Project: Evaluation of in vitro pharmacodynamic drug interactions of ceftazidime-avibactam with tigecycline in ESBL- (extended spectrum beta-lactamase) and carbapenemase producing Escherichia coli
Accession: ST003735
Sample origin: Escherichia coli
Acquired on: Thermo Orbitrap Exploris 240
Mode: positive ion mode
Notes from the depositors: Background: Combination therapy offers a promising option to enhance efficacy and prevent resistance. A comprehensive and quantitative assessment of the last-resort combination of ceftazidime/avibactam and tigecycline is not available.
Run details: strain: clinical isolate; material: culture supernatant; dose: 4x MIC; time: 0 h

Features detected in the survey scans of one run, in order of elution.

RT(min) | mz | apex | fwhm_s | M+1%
2.11 | 679.437 | 8.4e5 | 8 | -
2.12 | 574.417 | 5.8e6 | 11 | 30
2.12 | 213.160 | 5.6e6 | 10 | 15
2.12 | 672.473 | 2.0e6 | 13 | 20
2.12 | 120.081 | 1.9e6 | 7 | -
2.12 | 675.464 | 8.8e5 | 13 | -
2.12 | 585.433 | 8.4e5 | 11 | 58
2.12 | 253.157 | 8.3e5 | 23 | -
2.14 | 185.165 | 2.5e6 | 12 | 14
2.14 | 707.467 | 2.0e6 | 8 | 34
2.14 | 342.227 | 1.4e6 | 10 | -
2.14 | 251.143 | 1.2e6 | 17 | -
2.14 | 269.186 | 1.1e6 | 6 | -
2.14 | 228.417 | 8.6e5 | 12 | -
2.14 | 367.239 | 6.5e5 | 11 | -
2.14 | 352.132 | 5.9e5 | 10 | -
2.15 | 132.102 | 6.3e6 | 7 | -
2.15 | 419.181 | 2.7e6 | 9 | 22
2.15 | 622.416 | 1.9e6 | 14 | 44
2.15 | 364.220 | 1.8e6 | 13 | -
2.15 | 135.091 | 1.3e6 | 6 | -
2.15 | 212.103 | 1.3e6 | 7 | -
2.17 | 714.427 | 9.7e5 | 8 | -
2.17 | 123.091 | 8.9e5 | 14 | -
2.18 | 136.062 | 3.4e6 | 4 | -
2.18 | 392.181 | 2.7e6 | 13 | 20
2.18 | 414.279 | 1.4e6 | 9 | -
2.18 | 170.081 | 9.9e5 | 12 | -
2.18 | 279.134 | 9.2e5 | 21 | -
2.18 | 309.181 | 6.2e5 | 12 | -
2.20 | 183.149 | 1.4e6 | 14 | -
2.20 | 102.102 | 1.1e6 | 7 | -
2.20 | 369.213 | 8.2e5 | 17 | -
2.21 | 166.086 | 5.3e6 | 25 | -
2.21 | 343.236 | 2.5e6 | 10 | -
2.21 | 277.122 | 1.1e6 | 13 | -
2.21 | 279.159 | 8.1e5 | 5 | -
2.21 | 705.452 | 7.3e5 | 8 | 56
2.23 | 669.454 | 5.2e6 | 13 | 38
2.23 | 657.454 | 4.5e6 | 13 | 39
2.23 | 211.144 | 2.4e6 | 45 | 14
2.23 | 70.064 | 2.3e6 | 16 | -
2.23 | 456.234 | 1.8e6 | 11 | 29
2.23 | 712.411 | 1.6e6 | 8 | 52
2.23 | 306.144 | 1.5e6 | 11 | -
2.23 | 380.194 | 1.3e6 | 12 | -
2.23 | 215.102 | 1.2e6 | 15 | -
2.23 | 271.165 | 9.9e5 | 10 | -
2.23 | 647.375 | 6.7e5 | 8 | -
2.23 | 673.448 | 6.4e5 | 11 | 35
2.23 | 677.422 | 5.9e5 | 11 | -
2.25 | 132.102 | 7.1e6 | 19 | -
2.25 | 70.065 | 4.1e6 | 93 | -
2.25 | 649.343 | 2.3e6 | 9 | 41
2.25 | 408.249 | 2.2e6 | 10 | 25
2.25 | 592.381 | 2.1e6 | 11 | 36
2.25 | 514.323 | 1.9e6 | 49 | -
2.25 | 570.385 | 1.7e6 | 10 | 36
2.25 | 557.333 | 8.4e5 | 6 | -
2.25 | 780.522 | 8.0e5 | 12 | -
2.25 | 620.401 | 7.0e5 | 6 | -
2.26 | 120.081 | 3.2e6 | 11 | 11
2.26 | 219.080 | 1.6e6 | 10 | -
2.26 | 290.158 | 9.2e5 | 6 | -
2.28 | 482.297 | 1.7e6 | 11 | 25
2.28 | 280.167 | 8.2e5 | 7 | -
2.28 | 468.234 | 8.1e5 | 11 | -
2.28 | 303.170 | 6.7e5 | 8 | -
2.28 | 171.076 | 6.0e5 | 9 | -
2.29 | 410.171 | 1.3e6 | 8 | 23
2.29 | 768.521 | 1.1e6 | 7 | 39
2.29 | 289.139 | 9.9e5 | 7 | -
2.31 | 135.091 | 1.4e6 | 7 | -
2.32 | 224.092 | 7.5e5 | 7 | -
2.32 | 259.129 | 7.1e5 | 10 | -
2.32 | 463.258 | 6.6e5 | 6 | -
2.32 | 539.285 | 6.1e5 | 13 | -
2.34 | 403.153 | 1.1e6 | 11 | 25
2.34 | 377.145 | 8.6e5 | 7 | -
2.34 | 353.170 | 6.0e5 | 19 | -
2.35 | 601.344 | 2.2e6 | 21 | 34
2.35 | 378.238 | 1.4e6 | 12 | 24
2.35 | 231.162 | 1.3e6 | 20 | -
2.35 | 337.223 | 1.0e6 | 21 | -
2.35 | 229.147 | 7.7e5 | 6 | -
2.37 | 139.050 | 3.1e6 | 8 | -
2.37 | 599.328 | 1.4e6 | 14 | 30
2.37 | 106.050 | 1.3e6 | 26 | -
2.37 | 74.096 | 1.0e6 | 12 | -
2.37 | 449.273 | 9.4e5 | 12 | -
2.37 | 233.174 | 6.8e5 | 20 | -
2.37 | 677.434 | 6.7e5 | 12 | 47
2.37 | 233.128 | 6.0e5 | 17 | -
2.38 | 303.191 | 1.0e6 | 7 | -
2.38 | 87.100 | 8.5e5 | 19 | -
2.40 | 505.301 | 6.6e6 | 12 | 29
2.40 | 277.118 | 2.9e6 | 12 | 15
2.40 | 408.260 | 8.4e5 | 16 | -
2.40 | 604.333 | 7.7e5 | 12 | -
2.41 | 99.092 | 4.9e6 | 8 | -
2.41 | 754.506 | 1.7e6 | 10 | 64
2.41 | 521.296 | 1.4e6 | 7 | 33
2.41 | 699.398 | 7.7e5 | 12 | -
2.41 | 185.128 | 7.4e5 | 18 | -
2.41 | 355.176 | 7.2e5 | 6 | -
2.41 | 87.092 | 7.0e5 | 5 | -
2.41 | 356.265 | 6.3e5 | 11 | -
2.41 | 553.228 | 6.2e5 | 8 | -
2.43 | 245.177 | 6.2e6 | 11 | -
2.43 | 560.401 | 2.4e6 | 22 | -
2.43 | 231.162 | 1.4e6 | 16 | -
2.43 | 544.334 | 1.4e6 | 18 | 34
2.43 | 562.380 | 9.2e5 | 16 | -
2.43 | 229.147 | 8.5e5 | 25 | -
2.43 | 209.128 | 8.1e5 | 24 | -
2.45 | 550.286 | 2.4e6 | 6 | 29
2.45 | 306.108 | 2.2e6 | 6 | 21
2.45 | 360.213 | 1.9e6 | 98 | 23
2.45 | 245.175 | 1.8e6 | 15 | -
2.45 | 657.396 | 1.7e6 | 18 | -
2.45 | 245.133 | 1.5e6 | 13 | -
2.45 | 288.097 | 1.4e6 | 6 | -
2.45 | 525.375 | 7.3e5 | 8 | -
2.45 | 618.349 | 7.3e5 | 9 | -
2.45 | 231.158 | 6.1e5 | 6 | -
2.46 | 246.183 | 4.5e6 | 18 | 12
2.46 | 572.401 | 3.9e6 | 10 | 28
2.46 | 489.364 | 2.0e6 | 9 | 37
2.46 | 698.395 | 1.5e6 | 12 | -
2.46 | 576.396 | 1.1e6 | 13 | 31
2.48 | 376.223 | 3.3e6 | 12 | 25
2.48 | 621.323 | 1.7e6 | 15 | 33
2.48 | 358.208 | 1.6e6 | 7 | -
2.48 | 61.297 | 1.3e6 | 19 | -
2.48 | 360.195 | 1.3e6 | 6 | 30
2.48 | 537.375 | 1.1e6 | 6 | -
2.48 | 228.417 | 9.2e5 | 21 | -
2.48 | 327.191 | 8.5e5 | 24 | -
2.48 | 323.139 | 8.3e5 | 7 | -
2.49 | 305.149 | 1.4e6 | 10 | 25
2.49 | 561.404 | 9.0e5 | 21 | -
2.49 | 477.247 | 8.1e5 | 16 | -
2.49 | 153.102 | 7.3e5 | 13 | -
2.49 | 426.307 | 7.3e5 | 5 | -
2.49 | 658.399 | 7.3e5 | 14 | -
2.51 | 199.180 | 2.5e6 | 15 | 15
2.51 | 245.239 | 1.1e6 | 16 | -
2.51 | 570.349 | 8.0e5 | 22 | -
2.52 | 397.244 | 6.7e5 | 13 | -
2.52 | 445.302 | 6.5e5 | 16 | -
2.52 | 590.354 | 6.3e5 | 14 | -
2.54 | 574.417 | 1.9e6 | 13 | 28
2.54 | 558.386 | 1.7e6 | 18 | 37
2.54 | 118.122 | 1.4e6 | 9 | -
2.54 | 392.193 | 1.4e6 | 7 | -
2.54 | 229.162 | 6.9e5 | 18 | -
2.55 | 251.140 | 1.7e6 | 19 | -
2.55 | 251.138 | 8.0e5 | 15 | -
2.55 | 89.042 | 7.8e5 | 7 | -
2.55 | 245.201 | 7.1e5 | 9 | -
2.55 | 877.574 | 6.2e5 | 7 | -
2.55 | 435.258 | 6.2e5 | 7 | -
2.57 | 461.273 | 1.3e6 | 18 | -
2.57 | 566.365 | 1.1e6 | 37 | 49
2.57 | 851.558 | 7.0e5 | 8 | -
2.59 | 268.129 | 3.3e6 | 8 | -
2.59 | 227.139 | 3.3e6 | 15 | 18
2.59 | 740.491 | 2.2e6 | 11 | 45
2.59 | 580.382 | 1.2e6 | 8 | 27
2.59 | 658.457 | 9.9e5 | 11 | -
2.59 | 186.102 | 7.7e5 | 10 | -
2.60 | 228.171 | 1.7e6 | 15 | -
2.60 | 94.065 | 8.2e5 | 6 | -
2.60 | 641.422 | 7.9e5 | 16 | -
2.62 | 306.108 | 1.0e6 | 6 | -
2.62 | 258.144 | 9.1e5 | 10 | -
2.62 | 366.179 | 8.9e5 | 16 | -
2.63 | 251.142 | 1.9e6 | 30 | -
2.63 | 288.098 | 6.1e5 | 5 | -
2.65 | 183.113 | 1.8e6 | 13 | -
2.65 | 715.422 | 1.2e6 | 21 | 39
2.66 | 132.102 | 6.6e6 | 25 | -
2.66 | 70.065 | 4.2e6 | 28 | -
2.66 | 578.366 | 3.7e6 | 20 | 30
2.66 | 766.506 | 3.0e6 | 15 | 47
2.66 | 385.281 | 1.2e6 | 9 | -
2.66 | 613.343 | 9.3e5 | 13 | -
2.66 | 498.328 | 6.4e5 | 15 | -
2.68 | 644.441 | 1.2e6 | 33 | -
2.68 | 557.373 | 9.2e5 | 20 | -
2.68 | 468.245 | 8.3e5 | 18 | -
2.69 | 252.147 | 3.6e6 | 32 | -
2.69 | 293.113 | 3.1e6 | 13 | 22
2.69 | 457.229 | 2.7e6 | 11 | 17
2.69 | 70.064 | 2.5e6 | 24 | -
2.69 | 251.159 | 2.3e6 | 33 | -
2.69 | 300.155 | 1.9e6 | 20 | 21
2.69 | 169.133 | 9.0e5 | 13 | -
2.71 | 229.118 | 6.8e6 | 11 | 12
2.71 | 329.220 | 2.1e6 | 17 | -
2.71 | 287.160 | 2.0e6 | 29 | 18
2.71 | 405.165 | 1.8e6 | 13 | -
2.71 | 115.086 | 6.9e5 | 13 | -
2.71 | 530.318 | 6.2e5 | 20 | -
2.71 | 281.176 | 6.1e5 | 4 | -
2.71 | 121.076 | 6.1e5 | 9 | -
2.72 | 231.163 | 1.4e6 | 12 | -
2.72 | 259.111 | 7.4e5 | 14 | -
2.72 | 627.370 | 6.6e5 | 12 | -
2.72 | 659.433 | 6.4e5 | 26 | -
2.72 | 576.313 | 6.1e5 | 20 | -
2.72 | 798.459 | 6.1e5 | 19 | -
2.76 | 643.438 | 3.3e6 | 33 | -
2.76 | 328.233 | 1.8e6 | 9 | -
2.76 | 657.442 | 1.2e6 | 13 | -
2.76 | 696.380 | 1.0e6 | 12 | 42
2.76 | 521.224 | 9.2e5 | 8 | 27
2.77 | 90.055 | 3.3e6 | 51 | -
2.77 | 281.177 | 1.6e6 | 5 | -
2.77 | 403.153 | 1.0e6 | 11 | -
2.77 | 254.117 | 9.9e5 | 23 | 25
2.77 | 328.239 | 6.0e5 | 14 | -
2.79 | 166.072 | 1.2e6 | 7 | -
2.79 | 599.328 | 1.0e6 | 20 | -
2.80 | 245.149 | 1.5e6 | 23 | -
2.80 | 326.171 | 1.4e6 | 19 | -
2.80 | 687.409 | 6.7e5 | 13 | 37
2.82 | 360.195 | 5.4e6 | 11 | 20
2.82 | 325.175 | 3.3e6 | 22 | 24
2.82 | 647.328 | 1.5e6 | 10 | 40
2.82 | 539.318 | 1.1e6 | 16 | 46
2.82 | 619.308 | 1.0e6 | 20 | -
2.82 | 578.318 | 8.9e5 | 9 | 36
2.82 | 280.168 | 8.6e5 | 8 | -
2.82 | 183.149 | 8.6e5 | 12 | -
2.82 | 653.386 | 8.1e5 | 12 | -
2.82 | 594.385 | 7.7e5 | 10 | 47
2.83 | 166.086 | 5.8e6 | 38 | -
2.83 | 61.040 | 7.9e5 | 7 | -
2.85 | 749.407 | 1.2e6 | 10 | 53
2.85 | 279.157 | 6.0e5 | 7 | -
2.86 | 124.039 | 1.1e6 | 19 | -
2.88 | 118.086 | 3.3e6 | 56 | -
2.88 | 306.108 | 1.6e6 | 7 | 33
2.88 | 288.098 | 9.6e5 | 7 | -
2.90 | 247.119 | 1.7e6 | 20 | 19
2.90 | 701.407 | 1.3e6 | 21 | -
2.90 | 156.113 | 1.1e6 | 8 | -
2.90 | 597.312 | 7.4e5 | 23 | -
2.90 | 272.139 | 6.6e5 | 14 | -
2.91 | 228.417 | 7.1e5 | 22 | -
2.91 | 151.086 | 6.2e5 | 8 | -
2.93 | 721.387 | 1.6e6 | 13 | 47
2.94 | 558.328 | 2.0e6 | 20 | 34
2.94 | 229.147 | 1.1e6 | 28 | -
2.94 | 699.391 | 9.2e5 | 21 | -
2.94 | 741.428 | 8.5e5 | 9 | 57
2.94 | 164.070 | 8.2e5 | 9 | -
2.94 | 219.113 | 6.0e5 | 11 | -
2.96 | 251.142 | 1.6e6 | 19 | -
2.96 | 265.145 | 8.5e5 | 6 | -
2.97 | 408.249 | 7.1e6 | 12 | 23
2.97 | 240.102 | 7.0e6 | 11 | 16
2.97 | 721.449 | 1.2e6 | 9 | 32
2.97 | 580.370 | 1.2e6 | 14 | -
2.97 | 251.143 | 1.2e6 | 6 | -
2.97 | 719.433 | 7.8e5 | 13 | -
2.97 | 554.281 | 7.4e5 | 10 | -
2.99 | 350.207 | 6.1e6 | 12 | 20
2.99 | 120.081 | 3.9e6 | 8 | 9
2.99 | 644.376 | 1.9e6 | 10 | 44
2.99 | 633.312 | 7.4e5 | 9 | -
2.99 | 219.149 | 6.4e5 | 14 | -
3.00 | 85.076 | 1.8e6 | 7 | -
3.00 | 735.391 | 1.1e6 | 9 | 44
3.00 | 362.211 | 1.0e6 | 10 | 16
3.00 | 206.117 | 8.5e5 | 10 | -
3.02 | 445.302 | 2.5e6 | 11 | 25
3.02 | 658.379 | 9.3e5 | 7 | 48
3.02 | 521.173 | 8.2e5 | 12 | 23
3.02 | 624.396 | 7.4e5 | 11 | -
3.02 | 787.459 | 6.1e5 | 6 | 48
3.03 | 261.090 | 4.2e6 | 16 | 12
3.03 | 120.081 | 3.6e6 | 7 | -
3.03 | 378.213 | 1.1e6 | 22 | -
3.03 | 245.128 | 1.0e6 | 15 | -
3.03 | 235.144 | 1.0e6 | 9 | -
3.03 | 209.128 | 9.3e5 | 17 | -
3.03 | 513.268 | 8.4e5 | 10 | 24
3.03 | 266.152 | 6.5e5 | 6 | -
3.05 | 285.134 | 3.9e6 | 18 | 17
3.05 | 525.270 | 2.7e6 | 17 | 39
3.05 | 622.380 | 2.2e6 | 10 | 36
3.05 | 416.215 | 7.1e5 | 8 | -
3.07 | 86.096 | 6.4e6 | 11 | -
3.07 | 229.147 | 1.3e6 | 19 | -
3.07 | 189.102 | 9.2e5 | 10 | -
3.07 | 385.281 | 8.5e5 | 11 | -
3.08 | 607.381 | 9.4e5 | 18 | -
3.08 | 104.053 | 9.2e5 | 12 | -
3.11 | 396.195 | 1.8e6 | 12 | 23
3.11 | 556.333 | 1.3e6 | 17 | -
3.11 | 358.143 | 6.5e5 | 19 | -
3.13 | 287.171 | 4.5e6 | 9 | 13
3.14 | 104.053 | 1.2e6 | 4 | -
3.16 | 429.282 | 1.4e6 | 13 | 25
3.16 | 342.213 | 1.4e6 | 13 | 27
3.17 | 227.125 | 7.9e5 | 10 | -
3.17 | 654.348 | 6.5e5 | 14 | -
3.19 | 273.144 | 6.0e5 | 43 | -
3.21 | 130.050 | 1.6e6 | 105 | -
3.21 | 231.158 | 9.4e5 | 26 | -
3.21 | 362.207 | 6.0e5 | 13 | -
3.22 | 70.065 | 4.5e6 | 28 | -
3.22 | 229.159 | 3.9e6 | 7 | -
3.22 | 415.255 | 1.7e6 | 31 | -
3.22 | 229.164 | 1.4e6 | 9 | -
3.24 | 231.162 | 1.8e6 | 24 | -
3.24 | 104.053 | 1.4e6 | 9 | -
3.24 | 587.328 | 8.5e5 | 11 | -
3.24 | 585.312 | 6.2e5 | 7 | -
3.25 | 357.165 | 2.2e6 | 15 | 18
3.25 | 650.342 | 6.1e5 | 10 | 32
3.27 | 229.148 | 1.2e6 | 17 | -
3.27 | 313.154 | 9.2e5 | 10 | -
3.28 | 487.312 | 1.3e6 | 16 | 24
3.28 | 619.344 | 9.6e5 | 15 | 39
3.31 | 166.086 | 4.8e6 | 23 | -
3.31 | 346.233 | 1.9e6 | 24 | -
3.31 | 293.647 | 1.3e6 | 15 | 23
3.33 | 118.086 | 3.0e6 | 4 | -
3.33 | 305.149 | 1.9e6 | 15 | 24
3.33 | 185.128 | 1.6e6 | 19 | 12
3.33 | 229.147 | 1.5e6 | 19 | -
3.33 | 229.149 | 1.3e6 | 7 | -
3.33 | 227.175 | 1.1e6 | 17 | -
3.33 | 641.422 | 1.1e6 | 19 | -
3.35 | 556.370 | 3.2e6 | 16 | 27
3.35 | 249.090 | 2.0e6 | 15 | -
3.35 | 655.438 | 8.7e5 | 12 | 42
3.38 | 90.055 | 3.0e6 | 42 | -
3.38 | 586.286 | 1.4e6 | 20 | 27
3.39 | 643.438 | 3.2e6 | 19 | 34
3.39 | 479.253 | 1.1e6 | 11 | -
3.39 | 584.322 | 1.1e6 | 13 | 26
3.41 | 460.263 | 1.1e6 | 45 | -
3.42 | 417.216 | 1.0e6 | 16 | -
3.42 | 653.420 | 8.4e5 | 20 | 41
3.44 | 297.126 | 6.6e6 | 17 | 20
3.44 | 118.086 | 3.1e6 | 106 | -
3.44 | 631.296 | 8.5e5 | 13 | 39
3.44 | 633.444 | 7.4e5 | 17 | -
3.45 | 132.102 | 7.5e6 | 33 | -
3.45 | 359.160 | 3.4e6 | 15 | -
3.45 | 413.276 | 3.1e6 | 23 | 25
3.45 | 578.355 | 1.8e6 | 32 | -
3.45 | 445.302 | 1.3e6 | 19 | 41
3.45 | 104.093 | 6.3e5 | 15 | -
3.47 | 231.216 | 1.0e6 | 5 | -
3.50 | 70.065 | 4.1e6 | 6 | -
3.50 | 259.165 | 1.3e6 | 15 | -
3.50 | 231.157 | 1.2e6 | 24 | -
3.50 | 718.364 | 9.2e5 | 12 | 46
3.50 | 105.104 | 6.0e5 | 19 | -
3.52 | 231.218 | 1.8e6 | 10 | -
3.52 | 231.154 | 7.6e5 | 19 | -
3.52 | 579.358 | 6.5e5 | 17 | -
3.53 | 459.260 | 3.7e6 | 47 | -
3.53 | 550.334 | 3.6e6 | 20 | 30
3.53 | 633.312 | 3.0e6 | 17 | 44
3.53 | 437.369 | 1.9e6 | 7 | 18
3.53 | 557.401 | 1.0e6 | 25 | -
3.53 | 652.410 | 8.8e5 | 12 | -
3.53 | 542.390 | 7.6e5 | 7 | -
3.53 | 382.197 | 7.5e5 | 11 | -
3.53 | 647.433 | 6.2e5 | 18 | -
3.55 | 171.149 | 4.4e6 | 18 | 11
3.55 | 245.128 | 1.2e6 | 10 | -
3.55 | 400.263 | 1.2e6 | 20 | -
3.55 | 229.097 | 9.2e5 | 13 | -
3.55 | 364.186 | 8.9e5 | 11 | -
3.55 | 360.163 | 7.5e5 | 16 | -
3.55 | 633.417 | 7.2e5 | 6 | -
3.55 | 552.350 | 6.0e5 | 14 | -
3.56 | 281.099 | 1.2e6 | 9 | -
3.56 | 233.170 | 6.2e5 | 29 | -
3.58 | 231.162 | 5.1e6 | 20 | -
3.58 | 651.406 | 2.7e6 | 10 | -
3.58 | 121.065 | 1.8e6 | 8 | -
3.58 | 532.370 | 1.4e6 | 16 | -
3.58 | 317.220 | 9.6e5 | 19 | -
3.58 | 138.091 | 7.1e5 | 10 | -
3.58 | 298.212 | 6.5e5 | 20 | -
3.59 | 399.260 | 4.6e6 | 20 | -
3.59 | 234.178 | 7.0e5 | 18 | -
3.61 | 302.207 | 2.4e6 | 17 | -
3.61 | 338.205 | 1.9e6 | 25 | 23
3.61 | 219.149 | 1.5e6 | 15 | -
3.61 | 497.242 | 1.0e6 | 13 | 25
3.61 | 270.182 | 9.2e5 | 6 | -
